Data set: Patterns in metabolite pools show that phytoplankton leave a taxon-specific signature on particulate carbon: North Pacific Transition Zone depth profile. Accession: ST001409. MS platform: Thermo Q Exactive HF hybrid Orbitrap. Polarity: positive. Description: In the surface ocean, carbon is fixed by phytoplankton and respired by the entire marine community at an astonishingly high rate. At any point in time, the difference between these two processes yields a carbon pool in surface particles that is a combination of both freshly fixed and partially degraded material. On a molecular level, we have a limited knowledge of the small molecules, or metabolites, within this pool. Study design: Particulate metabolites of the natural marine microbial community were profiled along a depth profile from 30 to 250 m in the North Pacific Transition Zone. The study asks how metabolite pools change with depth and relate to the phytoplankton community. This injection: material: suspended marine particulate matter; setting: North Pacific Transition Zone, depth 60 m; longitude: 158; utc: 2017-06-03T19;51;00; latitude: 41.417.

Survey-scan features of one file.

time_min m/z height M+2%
14.37 125.082 3.0e5 -
14.37 125.107 2.9e5 -
14.37 145.097 2.9e5 -
14.42 61.040 9.6e5 -
14.45 348.967 3.0e5 36
14.48 116.144 1.4e6 -
14.51 114.559 1.2e6 -
14.51 319.988 1.1e6 -
14.52 593.003 8.3e6 23
14.52 276.964 4.7e6 -
14.52 230.995 4.4e6 -
14.52 695.914 4.4e6 45
14.52 822.991 2.1e6 34
14.52 810.907 2.0e6 51
14.52 250.017 1.9e6 -
14.52 460.983 5.5e5 -
14.52 880.488 4.1e5 37
14.52 345.989 3.0e5 -
14.52 596.897 2.9e5 -
14.54 133.028 3.0e7 5
14.54 248.022 2.1e7 -
14.54 465.926 1.1e7 31
14.54 363.015 9.6e6 -
14.54 391.958 9.4e6 24
14.54 478.009 7.3e6 20
14.54 707.997 5.5e6 28
14.54 580.920 5.0e6 36
14.54 365.011 1.2e6 -
14.54 575.977 8.4e5 -
14.54 368.942 5.8e5 -
14.54 765.494 4.9e5 -
14.54 333.968 4.6e5 -
14.54 481.903 4.6e5 -
14.54 249.020 4.4e5 -
14.54 469.918 4.2e5 -
14.54 699.907 4.2e5 -
14.54 511.895 4.1e5 -
14.54 584.913 2.9e5 -
14.54 178.123 2.9e5 -
14.55 317.991 5.1e6 -
14.55 407.936 3.0e5 -
14.58 95.044 7.0e5 -
14.58 232.991 4.0e5 -
14.58 250.026 3.6e5 -
14.61 84.081 4.9e5 -
14.64 350.932 2.1e6 25
14.64 494.869 8.1e5 -
14.64 277.965 7.2e5 -
14.64 367.959 5.0e5 -
14.64 366.909 4.0e5 -
14.64 496.866 3.5e5 -
14.65 294.975 8.8e5 -
14.71 278.961 9.3e5 -
14.71 147.984 3.0e5 -
14.73 293.991 3.7e5 -
14.80 292.942 4.5e5 -
14.95 144.982 1.4e7 -
14.95 146.980 6.3e6 -
14.95 221.008 1.2e6 -
14.95 260.001 8.5e5 6
14.95 265.003 8.1e5 -
14.95 268.014 7.7e5 -
14.95 95.044 5.4e5 -
14.98 250.988 7.5e6 -
14.98 202.997 4.4e6 -
14.98 204.995 7.1e5 -
14.98 420.901 6.3e5 -
15.00 244.024 1.3e7 -
15.00 246.021 2.3e6 -
15.06 292.014 4.5e5 -
15.12 97.992 3.0e5 -
15.13 84.081 4.2e5 -
15.15 90.092 4.7e5 -
15.19 245.025 1.9e6 -
15.22 114.092 5.1e5 -
15.25 90.092 4.5e5 -
15.27 282.279 2.9e5 -
15.28 203.998 4.9e5 -
15.28 384.934 4.8e5 33
15.36 284.004 5.3e5 28
15.36 348.967 4.4e5 33
15.44 112.087 5.3e5 -
15.50 104.071 3.5e5 -
15.59 182.033 1.6e6 -
15.59 104.071 3.5e5 -
15.59 88.076 3.1e5 -
15.62 184.030 6.5e5 12
15.71 90.092 4.6e5 -
15.83 104.071 2.9e5 -
15.87 119.090 3.6e5 -
15.90 84.081 4.3e5 -
15.92 90.092 5.2e5 -
16.07 84.081 4.3e5 -
16.12 90.092 4.7e5 -
16.41 112.087 6.7e5 -
16.42 88.076 3.4e5 -
16.48 102.128 7.7e5 -
16.48 126.066 3.2e5 -
16.50 118.065 3.3e5 -
16.54 119.090 3.8e5 -
16.54 132.102 3.1e5 -
16.56 88.076 3.1e5 -
16.60 61.040 1.1e6 -
16.60 104.071 3.4e5 -
16.71 62.061 5.0e6 -
16.81 118.065 2.9e5 -
17.13 125.071 2.9e5 -
17.18 147.113 3.1e5 -
17.21 84.081 3.9e5 -
17.28 145.985 5.7e5 -
17.30 233.915 1.4e6 -
17.30 235.913 1.3e6 -
17.34 170.068 4.5e5 -
17.37 104.071 3.2e5 -
17.39 126.066 2.9e5 -
17.45 237.911 3.0e5 -
17.54 88.076 3.3e5 -
17.60 179.054 3.4e5 -
17.69 90.092 4.9e5 -
17.80 166.046 1.5e6 -
17.84 175.119 2.1e6 -
18.00 104.071 3.0e5 -
18.03 114.559 5.8e5 -
18.16 95.044 3.9e5 -
18.39 104.071 3.0e5 -
18.41 166.046 1.5e6 2
18.53 119.090 4.0e5 -
18.57 112.087 4.7e5 -
18.71 84.081 3.5e5 -
18.74 114.559 5.0e5 -
18.74 112.087 4.9e5 -
18.74 88.076 3.4e5 -
19.09 84.081 3.1e5 -
19.35 114.559 5.3e5 -
19.59 112.087 4.8e5 -
19.71 61.040 1.3e6 -
19.75 166.046 1.5e6 -
19.85 114.559 4.3e5 -
20.04 104.071 2.9e5 -
20.21 118.065 2.9e5 -
20.29 95.044 4.2e5 -
20.41 88.076 3.2e5 -
20.42 114.559 4.9e5 -
20.42 90.092 4.8e5 -
20.65 112.087 4.2e5 -
20.71 82.014 8.3e5 -
20.82 119.090 3.8e5 -
20.86 118.065 3.1e5 -
20.95 88.076 3.3e5 -
21.21 88.076 3.3e5 -
21.35 114.559 4.8e5 -
21.36 90.092 5.0e5 -
21.53 82.014 8.1e5 -
21.57 164.067 3.0e7 15
21.57 114.559 4.4e5 -
21.62 74.097 1.2e6 -
21.73 151.035 1.7e6 -
21.73 199.041 1.3e6 -
21.73 225.021 6.8e5 -
21.73 192.062 5.7e5 -
21.74 141.051 6.8e6 -
21.74 183.028 8.7e5 -
21.77 166.046 1.5e6 -
21.97 123.040 3.3e7 14
21.97 124.041 3.9e6 -
21.97 181.031 3.3e6 -
21.97 313.000 1.1e6 -
21.97 239.021 7.4e5 -
21.98 119.082 1.6e7 -
21.98 151.098 3.2e6 -
21.98 197.008 8.8e5 -
21.98 158.015 3.0e5 -
